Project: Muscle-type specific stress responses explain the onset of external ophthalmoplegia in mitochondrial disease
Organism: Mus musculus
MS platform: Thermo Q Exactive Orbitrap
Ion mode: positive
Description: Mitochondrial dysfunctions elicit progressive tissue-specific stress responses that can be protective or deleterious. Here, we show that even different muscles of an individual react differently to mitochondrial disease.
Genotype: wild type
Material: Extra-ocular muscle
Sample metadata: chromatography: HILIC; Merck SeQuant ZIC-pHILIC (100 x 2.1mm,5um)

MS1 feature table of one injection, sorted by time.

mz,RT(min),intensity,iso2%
161.103,4.08,1.1e5,-
144.982,4.10,7.9e5,-
244.263,4.10,6.6e5,-
268.263,4.10,3.1e5,-
313.176,4.10,2.2e5,-
404.242,4.10,1.2e5,-
309.227,4.10,1.1e5,-
188.100,4.10,1.1e5,-
356.219,4.10,1.1e5,-
345.238,4.12,5.7e5,-
146.980,4.12,5.4e5,-
104.107,4.12,4.7e5,-
318.264,4.12,2.5e5,-
239.139,4.14,1.2e6,-
214.253,4.14,6.4e5,-
213.033,4.14,5.3e5,-
85.065,4.16,1.7e6,-
82.053,4.16,1.6e6,-
203.139,4.16,1.4e6,-
155.070,4.16,9.1e5,-
402.212,4.16,8.1e5,-
355.063,4.16,6.1e5,-
189.123,4.18,2.1e6,-
253.128,4.18,2.1e6,-
223.118,4.18,1.7e6,-
186.149,4.18,1.6e6,-
148.043,4.18,1.5e6,-
233.149,4.18,1.4e6,-
57.070,4.18,1.4e6,-
210.089,4.18,1.2e6,-
439.329,4.18,1.1e6,-
202.486,4.18,1.1e6,-
215.139,4.18,1.0e6,-
253.118,4.18,1.0e6,-
260.185,4.18,9.5e5,-
240.144,4.18,8.7e5,-
391.207,4.18,8.5e5,-
223.108,4.18,8.1e5,-
344.260,4.18,6.4e5,-
269.161,4.18,5.5e5,-
161.092,4.18,5.3e5,-
71.049,4.18,4.3e5,-
58.065,4.18,3.5e5,-
91.668,4.18,3.3e5,-
140.107,4.18,3.3e5,-
184.133,4.18,3.3e5,-
124.052,4.20,1.6e6,-
201.874,4.20,7.4e5,-
58.065,4.20,7.2e5,-
147.076,4.20,5.5e5,-
164.082,4.20,5.2e5,-
202.409,4.20,4.9e5,-
59.049,4.20,4.4e5,-
219.134,4.22,1.7e6,-
167.093,4.22,1.2e6,-
319.259,4.22,6.3e5,-
62.059,4.22,5.3e5,-
385.226,4.22,4.6e5,-
79.042,4.22,3.7e5,-
81.070,4.22,2.0e5,-
202.198,4.23,1.7e6,-
202.148,4.23,1.6e6,-
226.129,4.23,1.2e6,-
154.097,4.23,6.1e5,-
326.217,4.23,3.7e5,-
201.952,4.23,2.8e5,-
121.040,4.25,9.6e5,-
199.004,4.25,7.9e5,-
198.112,4.25,4.5e5,-
148.133,4.27,8.8e5,-
218.211,4.27,3.1e5,-
171.993,4.29,6.0e5,-
277.103,4.29,4.3e5,-
173.991,4.29,3.4e5,-
156.138,4.29,3.2e5,-
178.159,4.29,3.1e5,-
101.071,4.31,1.1e6,-
75.100,4.31,3.2e5,-
124.076,4.31,3.1e5,-
280.129,4.31,2.4e5,-
60.046,4.31,2.0e5,-
68.037,4.31,1.7e5,-
153.066,4.33,2.0e6,-
116.107,4.33,8.5e5,-
124.039,4.33,5.1e5,-
69.051,4.33,4.3e5,-
140.081,4.33,3.5e5,-
123.061,4.33,2.5e5,-
232.129,4.33,2.3e5,-
260.160,4.35,8.1e5,-
357.094,4.35,5.8e5,-
136.062,4.35,5.7e5,-
159.065,4.35,4.5e5,-
160.108,4.35,1.9e5,-
306.112,4.35,1.5e5,-
169.097,4.35,1.3e5,-
165.066,4.35,9.9e4,-
142.072,4.37,1.8e6,-
138.066,4.37,1.7e6,-
341.120,4.37,5.1e5,-
208.064,4.37,4.8e5,-
126.055,4.37,4.8e5,-
97.076,4.37,4.6e5,-
319.139,4.37,4.5e5,-
176.092,4.37,4.0e5,-
149.071,4.37,3.9e5,-
166.107,4.37,3.6e5,-
422.201,4.37,3.5e5,-
174.149,4.37,3.3e5,-
207.134,4.37,2.8e5,-
234.133,4.37,2.7e5,-
167.074,4.37,2.6e5,-
244.263,4.37,2.6e5,-
73.040,4.37,2.5e5,-
164.082,4.37,1.9e5,-
155.081,4.37,1.8e5,-
384.214,4.37,1.8e5,-
421.229,4.37,1.7e5,-
146.027,4.37,1.7e5,-
227.114,4.37,1.7e5,-
73.016,4.37,1.3e5,-
169.061,4.39,1.4e6,-
173.081,4.39,1.2e6,-
199.073,4.39,1.1e6,-
189.123,4.39,5.5e5,-
157.086,4.39,4.5e5,-
86.060,4.39,4.1e5,-
151.096,4.39,3.5e5,-
168.066,4.39,3.2e5,-
203.102,4.39,2.4e5,-
170.092,4.39,2.4e5,-
364.196,4.39,2.2e5,-
138.055,4.39,2.2e5,-
316.212,4.39,2.0e5,-
70.065,4.39,1.9e5,-
366.167,4.39,1.7e5,-
187.096,4.39,1.3e5,-
237.133,4.39,1.2e5,-
118.082,4.39,1.1e5,-
154.050,4.39,1.1e5,-
106.086,4.41,1.3e6,-
128.107,4.41,8.0e5,-
140.082,4.41,6.7e5,-
123.059,4.41,6.4e5,-
275.196,4.41,5.5e5,-
187.108,4.41,4.6e5,-
193.143,4.41,3.3e5,-
203.139,4.41,3.3e5,-
228.196,4.41,2.7e5,-
141.004,4.41,2.0e5,-
123.063,4.41,2.0e5,-
191.111,4.41,1.8e5,-
188.092,4.41,1.6e5,-
199.108,4.41,1.5e5,-
99.092,4.41,1.5e5,-
143.107,4.41,1.5e5,-
208.133,4.41,1.4e5,-
182.081,4.41,1.3e5,-
373.189,4.41,1.3e5,-
278.159,4.41,1.2e5,-
243.134,4.41,1.1e5,-
332.185,4.41,1.0e5,-
69.070,4.41,9.8e4,-
82.065,4.41,9.7e4,-
139.075,4.43,1.1e6,-
88.076,4.43,1.0e6,-
144.982,4.43,9.0e5,-
114.091,4.43,3.3e5,-
138.091,4.43,3.1e5,-
212.103,4.43,3.1e5,-
200.128,4.43,2.5e5,-
144.102,4.43,2.3e5,-
277.176,4.43,2.3e5,-
203.091,4.43,1.7e5,-
170.073,4.43,1.7e5,-
260.185,4.43,1.6e5,-
244.118,4.43,1.5e5,-
99.044,4.43,1.5e5,-
140.071,4.43,1.3e5,-
136.085,4.43,1.3e5,-
393.115,4.45,5.2e5,-
458.223,4.45,3.1e5,-
192.069,4.45,2.8e5,-
195.076,4.45,1.7e5,-
170.064,4.45,1.5e5,-
131.162,4.45,1.5e5,-
89.071,4.45,1.5e5,-
211.107,4.45,1.1e5,-
279.134,4.45,1.1e5,-
245.059,4.45,1.1e5,-
182.118,4.45,1.0e5,-
210.134,4.45,9.8e4,-
116.071,4.47,1.6e6,-
355.160,4.47,1.5e6,-
372.186,4.47,7.7e5,-
377.141,4.47,6.0e5,-
196.118,4.47,3.6e5,-
298.145,4.47,1.5e5,-
185.117,4.47,1.4e5,-
715.470,4.47,1.1e5,-
